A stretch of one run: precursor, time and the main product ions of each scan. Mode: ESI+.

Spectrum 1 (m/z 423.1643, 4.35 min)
mz,intensity
175.074,41
195.101,23
215.107,24
257.117,23
271.133,24
299.129,31
303.123,24
313.144,35
327.123,25
331.118,41
331.156,33
341.143,40
345.134,36
349.134,34
359.151,39
361.165,29
363.152,48
373.135,26
377.164,58
379.136,27
379.173,31
387.146,32
391.099,29
391.146,61
391.187,23
405.154,100
405.199,30
405.280,47

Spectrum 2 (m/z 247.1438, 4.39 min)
mz,intensity
145.101,3
147.055,10
159.080,3
159.115,4
173.095,4
173.132,3
174.091,4
187.074,4
187.111,6
188.106,5
200.093,3
201.090,4
201.126,6
202.086,3
202.122,76
204.137,3
205.121,2
212.106,7
215.082,4
218.105,4
219.115,3
227.049,4
229.096,5
229.121,3
229.132,4
230.117,34
241.064,3
247.147,100

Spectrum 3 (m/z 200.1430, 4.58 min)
mz,intensity
177.069,1
200.143,100

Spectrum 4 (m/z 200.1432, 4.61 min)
mz,intensity
194.068,1
200.142,100

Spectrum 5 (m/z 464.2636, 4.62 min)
mz,intensity
91.053,1
100.075,2
117.069,2
234.148,37
358.185,19
362.227,1
372.250,2
446.250,1
464.259,100

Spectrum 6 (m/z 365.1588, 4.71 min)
mz,intensity
189.089,25
199.111,22
203.105,21
217.085,20
227.106,24
229.122,26
231.135,25
241.122,29
245.116,35
255.136,34
259.092,26
259.130,40
273.108,28
273.147,34
283.131,31
287.126,45
301.142,81
303.118,20
305.103,25
305.138,49
311.125,21
319.117,27
319.152,69
329.136,57
333.098,27
333.140,48
347.111,22
347.147,100

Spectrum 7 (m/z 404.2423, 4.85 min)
mz,intensity
344.220,97
404.238,100

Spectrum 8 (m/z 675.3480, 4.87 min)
mz,intensity
176.106,38
177.110,9
206.117,4
207.121,2
216.102,1
234.111,5
235.116,2
601.345,23
602.348,30
603.352,4
675.345,100

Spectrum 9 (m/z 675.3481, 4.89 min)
mz,intensity
176.106,23
177.114,2
206.118,2
216.104,1
234.111,3
601.345,24
602.346,3
675.346,100

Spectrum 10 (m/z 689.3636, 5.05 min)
mz,intensity
190.122,23
191.127,3
220.132,11
221.135,1
230.117,1
248.127,20
249.131,2
307.161,3
533.282,1
613.248,1
615.361,21
616.363,6
689.361,100

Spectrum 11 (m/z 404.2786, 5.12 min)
mz,intensity
304.226,4
305.229,1
344.221,24
345.224,8
372.251,1
404.281,100

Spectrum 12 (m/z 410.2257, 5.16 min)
mz,intensity
354.242,5
392.215,100
410.224,41

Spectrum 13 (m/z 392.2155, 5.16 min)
mz,intensity
143.117,1
354.241,3
355.245,2
392.215,100

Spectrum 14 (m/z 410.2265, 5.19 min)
mz,intensity
354.241,5
392.215,100
410.223,37

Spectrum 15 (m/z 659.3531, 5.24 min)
mz,intensity
176.106,27
177.110,5
206.116,4
234.111,5
235.117,1
585.350,23
586.354,15
587.355,1
659.350,100

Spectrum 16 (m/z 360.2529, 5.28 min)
mz,intensity
99.044,1
300.125,1
300.162,1
300.977,1
314.147,1
314.175,1
328.118,1
332.150,1
342.135,2
342.171,2
360.252,100

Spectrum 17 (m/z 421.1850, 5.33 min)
mz,intensity
269.116,5
273.147,5
297.146,5
301.145,5
311.162,5
315.156,8
325.141,5
329.137,7
329.173,6
339.160,6
343.119,6
343.149,6
347.148,5
357.167,7
359.143,7
359.181,5
361.125,5
361.169,6
375.140,6
375.180,9
377.157,6
377.187,5
385.161,8
389.115,6
389.167,10
403.128,9
403.174,12
421.187,100

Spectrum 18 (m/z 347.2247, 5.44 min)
mz,intensity
81.069,2
83.085,2
95.085,3
97.100,4
103.038,3
109.101,3
119.085,3
145.104,5
147.080,2
179.106,4
189.163,7
203.178,3
241.121,3
255.137,3
259.130,2
269.116,3
269.152,2
273.147,2
283.131,3
283.169,3
287.125,4
301.142,5
301.178,4
311.163,3
329.137,6
329.174,7
329.213,3
347.223,100

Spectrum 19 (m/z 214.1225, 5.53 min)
mz,intensity
211.053,1
214.122,100

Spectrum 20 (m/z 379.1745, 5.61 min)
mz,intensity
217.122,5
227.106,3
245.116,4
255.137,5
259.130,5
269.117,4
269.153,4
273.109,3
273.147,6
283.131,4
287.126,6
287.163,5
297.147,5
301.142,8
305.138,5
315.158,10
317.172,4
319.116,4
319.153,6
329.137,4
333.168,10
335.145,5
343.152,7
347.110,5
347.140,4
361.124,5
361.163,15
379.171,100

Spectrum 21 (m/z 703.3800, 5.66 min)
mz,intensity
190.122,44
191.127,5
220.132,17
221.136,2
248.127,29
249.130,5
307.163,4
533.285,4
615.360,28
616.365,10
703.377,100

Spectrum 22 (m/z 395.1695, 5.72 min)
mz,intensity
119.085,5
131.085,6
135.080,5
177.090,5
215.105,5
229.121,5
243.138,5
257.116,6
257.152,5
271.133,6
275.126,6
285.110,5
285.147,6
289.138,6
299.127,7
303.121,8
303.158,5
317.139,10
331.153,8
335.147,6
345.129,6
349.172,6
351.139,6
359.145,8
363.102,8
363.142,7
377.156,14
395.166,100

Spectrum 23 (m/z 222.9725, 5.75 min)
mz,intensity
95.060,2
96.068,23
222.972,100

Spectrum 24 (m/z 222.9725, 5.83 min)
mz,intensity
95.060,2
96.068,21
222.972,100

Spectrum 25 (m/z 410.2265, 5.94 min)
mz,intensity
129.028,1
154.086,1
164.107,1
236.164,1
310.174,1
372.252,1
410.226,100

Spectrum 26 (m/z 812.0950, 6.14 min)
mz,intensity
96.080,7
98.096,4
109.028,4
110.096,4
127.038,7
145.049,3
204.138,4
240.114,8
258.124,55
259.129,4
260.121,11
302.074,5
304.072,4
354.136,8
356.135,4
372.148,100
373.150,6
374.145,41
411.980,5
429.990,6
494.093,3
538.046,4
556.054,4
574.024,18
592.034,22
812.094,20

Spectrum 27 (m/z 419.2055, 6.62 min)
mz,intensity
133.101,5
135.080,5
143.117,9
229.122,4
243.138,4
299.164,5
313.144,4
313.179,4
327.159,6
337.178,4
341.174,6
355.190,7
357.167,4
357.205,4
359.150,5
359.182,5
373.164,4
373.202,6
375.175,4
375.213,4
383.185,5
383.222,4
387.139,8
387.180,6
387.270,4
401.151,6
401.194,10
419.209,100

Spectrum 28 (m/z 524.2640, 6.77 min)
mz,intensity
386.222,1
394.237,4
420.252,10
421.254,1
436.247,12
437.245,1
464.241,4
474.216,1
492.228,4
524.257,100

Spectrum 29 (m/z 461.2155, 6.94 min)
mz,intensity
107.085,4
121.065,3
123.081,4
145.101,3
149.096,4
151.075,4
159.117,4
163.112,4
173.132,4
217.122,3
233.116,3
333.170,4
355.152,4
365.175,4
369.168,4
369.203,4
383.183,5
389.250,3
397.199,4
399.214,4
415.208,4
417.185,6
417.227,10
429.148,4
429.192,7
443.201,9
443.245,4
461.218,100

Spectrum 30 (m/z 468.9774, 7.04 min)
mz,intensity
169.013,5
174.067,13
175.075,5
186.015,2
300.971,1
324.062,1
326.951,1
342.072,1
468.976,100

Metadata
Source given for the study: environmental samples
MS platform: LTQ Orbitrap Elite
Method: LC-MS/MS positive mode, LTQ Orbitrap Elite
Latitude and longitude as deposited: 32.87 N, 117.26 W
Extract: PPL solid-phase extraction
Material: seawater or river water
Setting: pier ocean water
Study: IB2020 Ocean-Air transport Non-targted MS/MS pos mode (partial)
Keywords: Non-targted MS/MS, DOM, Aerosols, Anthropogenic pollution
